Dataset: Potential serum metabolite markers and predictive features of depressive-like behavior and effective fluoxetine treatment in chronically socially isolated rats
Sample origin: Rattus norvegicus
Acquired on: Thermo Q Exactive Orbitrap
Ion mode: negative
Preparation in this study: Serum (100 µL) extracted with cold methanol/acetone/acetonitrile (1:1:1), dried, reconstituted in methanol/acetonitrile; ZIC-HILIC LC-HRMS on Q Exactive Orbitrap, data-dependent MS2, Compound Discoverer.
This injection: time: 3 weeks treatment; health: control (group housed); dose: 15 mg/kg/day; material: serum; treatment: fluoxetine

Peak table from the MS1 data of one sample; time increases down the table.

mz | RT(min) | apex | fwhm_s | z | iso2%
288.9751 | 7.65 | 5.6e4 | 20 | - | -
286.9771 | 7.65 | 5.4e4 | 20 | - | -
186.9441 | 7.65 | 4.7e4 | 16 | - | -
126.0322 | 7.65 | 4.2e4 | 13 | - | -
372.0662 | 7.65 | 3.8e4 | 16 | - | -
199.0729 | 7.65 | 2.5e4 | 26 | - | -
180.8279 | 7.70 | 3.0e5 | 13 | - | -
184.8235 | 7.70 | 2.8e5 | 13 | - | -
126.9235 | 7.70 | 2.7e5 | 13 | - | -
124.9255 | 7.70 | 2.2e5 | 13 | - | -
392.0206 | 7.70 | 1.5e5 | 20 | - | -
539.1595 | 7.70 | 1.4e5 | 13 | - | -
537.1618 | 7.70 | 1.4e5 | 16 | - | -
302.6819 | 7.70 | 1.3e5 | 16 | - | -
513.1621 | 7.70 | 1.2e5 | 13 | - | -
290.6952 | 7.70 | 1.1e5 | 13 | - | -
515.1597 | 7.70 | 9.9e4 | 13 | - | -
308.0774 | 7.70 | 7.6e4 | 16 | - | -
89.0155 | 7.70 | 6.8e4 | 29 | - | -
148.9053 | 7.70 | 5.1e4 | 13 | - | -
146.9073 | 7.70 | 4.4e4 | 13 | - | -
369.6135 | 7.70 | 4.2e4 | 13 | - | -
398.0343 | 7.70 | 2.5e4 | 13 | - | -
74.1731 | 7.70 | 2.2e4 | 13 | - | -
489.1616 | 7.70 | 2.1e4 | 13 | - | -
309.1110 | 7.70 | 1.3e4 | 26 | - | -
261.0073 | 7.75 | 3.1e5 | 10 | - | -
220.7672 | 7.75 | 3.0e5 | 20 | - | -
393.6642 | 7.75 | 2.6e5 | 10 | - | -
387.6708 | 7.75 | 2.3e5 | 10 | - | -
341.0878 | 7.75 | 2.2e5 | 10 | - | -
78.9218 | 7.75 | 1.9e5 | 10 | - | -
226.7614 | 7.75 | 1.4e5 | 20 | - | -
274.0026 | 7.75 | 1.4e5 | 13 | - | -
306.6781 | 7.75 | 9.2e4 | 16 | - | -
80.9145 | 7.75 | 8.3e4 | 23 | - | -
303.6811 | 7.75 | 7.5e4 | 10 | - | -
409.2359 | 7.75 | 7.4e4 | 23 | 1 | -
274.9959 | 7.75 | 6.0e4 | 13 | - | -
272.9977 | 7.75 | 5.9e4 | 13 | - | -
184.9462 | 7.75 | 5.7e4 | 16 | - | -
260.7676 | 7.75 | 5.5e4 | 13 | - | -
226.8474 | 7.75 | 4.9e4 | 10 | - | -
308.6762 | 7.75 | 4.8e4 | 16 | - | -
305.6791 | 7.75 | 4.0e4 | 13 | - | -
319.7810 | 7.75 | 3.8e4 | 13 | - | -
258.7699 | 7.75 | 2.9e4 | 13 | - | -
266.0958 | 7.75 | 1.5e4 | 36 | - | -
241.7582 | 7.81 | 4.7e5 | 26 | - | -
248.7409 | 7.81 | 4.1e5 | 20 | - | -
103.0411 | 7.81 | 4.1e5 | 33 | - | -
206.7896 | 7.81 | 3.6e5 | 10 | - | -
243.7552 | 7.81 | 2.9e5 | 23 | - | -
239.7606 | 7.81 | 2.6e5 | 26 | - | -
492.3459 | 7.81 | 2.5e5 | 10 | - | -
204.7918 | 7.81 | 2.3e5 | 13 | - | -
233.8085 | 7.81 | 1.5e5 | 20 | - | -
208.7870 | 7.81 | 1.4e5 | 26 | - | -
301.7696 | 7.81 | 1.1e5 | 10 | - | -
201.8224 | 7.81 | 1.1e5 | 26 | - | -
199.8243 | 7.81 | 8.5e4 | 26 | - | -
245.7524 | 7.81 | 7.7e4 | 20 | - | -
447.0598 | 7.81 | 7.6e4 | 13 | - | -
304.0131 | 7.81 | 7.3e4 | 13 | - | -
417.9965 | 7.81 | 6.3e4 | 13 | - | -
303.7666 | 7.81 | 4.4e4 | 16 | - | -
203.8203 | 7.81 | 4.2e4 | 23 | - | -
434.0220 | 7.81 | 3.6e4 | 13 | - | -
469.7811 | 7.81 | 3.4e4 | 20 | - | -
99.0461 | 7.81 | 1.6e4 | 109 | - | -
170.9978 | 7.86 | 4.5e5 | 10 | - | -
287.0078 | 7.86 | 4.4e5 | 13 | - | -
178.8161 | 7.86 | 2.8e5 | 17 | - | -
187.0386 | 7.86 | 2.4e5 | 10 | - | -
176.8181 | 7.86 | 1.8e5 | 13 | - | -
207.9946 | 7.86 | 8.6e4 | 17 | - | -
89.0474 | 7.86 | 7.4e4 | 66 | - | -
430.0317 | 7.86 | 3.0e4 | 13 | - | -
250.0392 | 7.86 | 3.0e4 | 23 | - | -
192.9294 | 7.86 | 2.8e4 | 47 | - | -
261.1089 | 7.86 | 2.2e4 | 20 | - | -
337.0387 | 7.86 | 1.6e4 | 13 | - | -
182.0468 | 7.86 | 1.4e4 | 27 | - | -
155.8752 | 7.92 | 1.2e5 | 27 | - | -
180.8138 | 7.92 | 1.2e5 | 13 | - | -
160.0413 | 7.92 | 7.0e4 | 10 | - | -
157.8729 | 7.92 | 6.0e4 | 24 | - | -
94.9816 | 7.92 | 5.0e4 | 13 | - | -
122.9771 | 7.92 | 3.6e4 | 23 | - | -
138.0208 | 7.92 | 3.3e4 | 106 | - | -
416.9956 | 7.92 | 1.7e4 | 13 | - | -
229.9373 | 7.92 | 1.7e4 | 24 | - | -
115.0161 | 7.92 | 1.5e4 | 76 | - | -
524.2779 | 7.97 | 4.5e5 | 13 | 1 | -
346.0811 | 7.97 | 2.7e5 | 13 | - | -
262.1294 | 7.97 | 2.3e5 | 13 | - | -
145.0153 | 7.97 | 2.1e5 | 53 | 1 | -
188.0935 | 7.97 | 1.5e5 | 13 | - | -
144.1041 | 7.97 | 1.5e5 | 13 | - | -
71.0139 | 7.97 | 1.4e5 | 17 | - | -
